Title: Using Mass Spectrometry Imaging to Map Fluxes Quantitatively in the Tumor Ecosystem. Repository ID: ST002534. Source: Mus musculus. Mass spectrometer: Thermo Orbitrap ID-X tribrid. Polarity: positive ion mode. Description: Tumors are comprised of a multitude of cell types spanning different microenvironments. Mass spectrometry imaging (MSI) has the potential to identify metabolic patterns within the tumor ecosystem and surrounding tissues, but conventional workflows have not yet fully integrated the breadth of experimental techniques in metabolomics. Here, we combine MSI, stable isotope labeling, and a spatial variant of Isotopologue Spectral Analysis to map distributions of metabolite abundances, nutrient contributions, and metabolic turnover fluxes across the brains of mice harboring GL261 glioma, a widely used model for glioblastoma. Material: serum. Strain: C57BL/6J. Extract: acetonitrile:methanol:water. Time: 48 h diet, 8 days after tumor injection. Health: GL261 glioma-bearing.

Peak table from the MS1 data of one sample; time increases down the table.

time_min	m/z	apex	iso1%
5.26	186.149	1.8e4	-
5.26	125.090	1.8e4	-
5.26	112.039	1.7e4	-
5.26	231.170	1.7e4	-
5.26	177.127	1.6e4	-
5.26	534.860	1.6e4	-
5.26	210.134	1.5e4	-
5.26	163.132	1.5e4	-
5.26	234.185	1.4e4	-
5.26	158.117	1.4e4	-
5.26	161.096	1.4e4	-
5.26	133.101	1.4e4	-
5.26	159.157	1.3e4	-
5.26	187.126	1.2e4	-
5.26	284.331	1.2e4	-
5.26	153.074	1.1e4	-
5.26	200.128	1.1e4	-
5.30	190.144	1.6e5	-
5.30	111.055	1.3e5	-
5.30	114.091	1.3e5	-
5.30	128.071	1.2e5	-
5.30	274.111	1.1e5	-
5.30	123.055	1.0e5	-
5.30	190.107	8.8e4	-
5.30	103.956	8.8e4	-
5.30	127.073	8.5e4	-
5.30	170.118	8.4e4	-
5.30	237.911	8.2e4	-
5.30	82.065	7.1e4	-
5.30	97.065	7.1e4	-
5.30	239.139	7.0e4	-
5.30	253.082	6.9e4	-
5.30	147.984	6.5e4	-
5.30	111.080	6.3e4	-
5.30	201.102	5.6e4	-
5.30	95.086	5.5e4	-
5.30	137.096	4.8e4	-
5.30	105.070	4.5e4	-
5.30	105.954	4.4e4	-
5.30	129.102	4.3e4	-
5.30	121.101	3.6e4	-
5.30	282.279	3.6e4	-
5.30	139.050	3.5e4	-
5.30	208.064	3.5e4	-
5.30	81.070	3.2e4	-
5.30	139.075	3.2e4	-
5.30	338.342	3.0e4	-
5.30	276.196	3.0e4	-
5.30	203.183	2.9e4	-
5.30	154.123	2.8e4	-
5.30	125.060	2.8e4	-
5.30	89.060	2.5e4	-
5.30	162.009	2.5e4	-
5.30	454.347	2.4e4	-
5.30	119.086	2.4e4	-
5.30	202.035	2.4e4	-
5.30	149.023	2.3e4	-
5.30	141.091	2.3e4	-
5.30	114.055	2.3e4	-
5.30	135.080	2.2e4	-
5.30	204.138	2.1e4	-
5.30	250.051	2.1e4	-
5.30	174.149	2.1e4	-
5.30	228.232	2.0e4	-
5.30	97.040	1.9e4	-
5.30	256.263	1.9e4	-
5.30	152.057	1.7e4	-
5.30	193.122	1.7e4	-
5.30	154.061	1.7e4	-
5.30	227.128	1.7e4	-
5.30	127.075	1.6e4	-
5.30	130.967	1.6e4	-
5.30	237.185	1.5e4	-
5.30	193.105	1.5e4	-
5.30	178.107	1.5e4	-
5.30	456.883	1.5e4	-
5.30	138.055	1.4e4	-
5.30	203.103	1.3e4	-
5.30	165.102	1.2e4	-
5.30	149.060	1.0e4	-
5.33	96.068	1.1e5	-
5.33	125.071	1.0e5	-
5.33	260.124	6.5e4	-
5.33	171.090	5.1e4	-
5.33	335.143	3.9e4	-
5.37	97.076	1.0e5	-
5.37	334.140	7.9e4	-
5.37	276.119	7.2e4	-
5.37	262.128	6.4e4	-
5.37	153.066	5.8e4	-
5.37	259.092	5.4e4	-
5.37	127.050	4.8e4	-
5.37	263.132	3.7e4	-
5.37	336.146	3.4e4	-
5.37	260.096	3.0e4	-
5.37	261.099	2.3e4	-
5.37	203.015	2.0e4	-
5.37	298.101	1.9e4	-
5.40	126.091	1.5e5	-
5.40	181.033	8.8e4	-
5.40	159.051	6.4e4	-
5.40	110.060	3.4e4	-
5.40	211.105	2.4e4	-
5.44	248.113	4.2e4	-
5.44	225.087	4.0e4	-
5.44	339.077	3.5e4	-
5.44	393.169	2.5e4	-
5.44	208.060	2.2e4	-
5.44	116.037	2.1e4	-
5.44	143.118	1.6e4	-
5.44	226.045	1.4e4	-
5.44	537.998	1.1e4	-
5.47	163.110	1.3e5	-
5.47	340.125	1.3e5	19
5.47	137.060	1.1e5	-
5.47	160.128	7.7e4	-
5.47	182.086	6.6e4	-
5.47	498.169	3.5e4	-
5.47	85.028	3.5e4	-
5.47	117.057	3.5e4	-
5.47	94.041	3.0e4	-
5.47	249.116	2.5e4	-
5.47	615.974	1.6e4	-
5.47	252.939	1.6e4	-
5.47	251.122	1.3e4	-
5.47	134.060	1.3e4	-
5.47	89.115	1.1e4	-
5.47	141.114	1.0e4	-
5.47	122.081	1.0e4	-
5.51	363.155	1.2e5	22
5.51	109.065	1.0e5	-
5.51	103.054	9.2e4	-
5.51	106.065	7.4e4	-
5.51	205.097	6.9e4	-
5.51	260.058	6.8e4	-
5.51	160.127	6.8e4	-
5.51	161.092	5.6e4	-
5.51	160.125	4.9e4	-
5.51	204.063	4.4e4	-
5.51	104.107	4.0e4	-
5.51	91.056	3.7e4	-
5.51	107.049	3.6e4	-
5.51	173.409	3.6e4	-
5.51	183.078	3.3e4	-
5.51	165.127	1.4e4	-
5.54	182.085	8.3e4	-
5.54	182.076	8.0e4	-
5.54	157.170	5.8e4	-
5.54	144.066	3.7e4	-
5.54	122.094	3.5e4	-
5.54	87.044	3.4e4	-
5.54	154.086	3.1e4	-
5.54	144.978	3.1e4	-
5.54	182.088	2.8e4	-
5.54	83.049	2.8e4	-
5.54	193.097	1.9e4	-
5.54	163.099	1.9e4	-
5.54	173.209	1.9e4	-
5.54	156.138	1.7e4	-
5.54	139.087	1.2e4	-
5.54	332.095	1.0e4	-
5.58	160.138	1.3e5	-
5.58	101.017	1.0e5	-
5.58	124.039	5.9e4	-
5.58	149.027	5.5e4	-
5.58	160.142	3.3e4	-
5.58	145.979	2.8e4	-
5.58	250.941	2.0e4	-
5.58	324.846	1.6e4	-
5.58	149.133	1.4e4	-
5.58	194.886	1.3e4	-
5.58	158.118	1.0e4	-
5.58	198.953	1.0e4	-
5.58	167.082	7.8e3	-
5.62	123.964	1.2e5	-
5.62	176.092	6.9e4	-
5.62	144.986	3.1e4	-
5.62	156.175	2.4e4	-
5.62	174.190	2.2e4	-
5.62	171.076	1.8e4	-
5.62	92.016	1.5e4	-
5.62	210.899	1.3e4	-
5.62	217.107	1.2e4	-
5.62	157.086	9.0e3	-
5.65	205.068	4.4e4	-
5.65	233.113	3.3e4	-
5.65	206.072	2.2e4	-
5.65	418.193	2.0e4	-
5.65	231.098	1.7e4	-
5.65	97.040	1.6e4	-
5.65	127.123	1.5e4	-
5.65	256.263	1.5e4	-
5.65	364.197	1.4e4	-
5.65	164.007	1.3e4	-
5.65	147.080	1.2e4	-
5.65	182.118	1.2e4	-
5.65	400.306	1.2e4	-
5.65	314.915	1.1e4	-
5.65	247.166	1.1e4	-
5.65	426.233	1.1e4	-
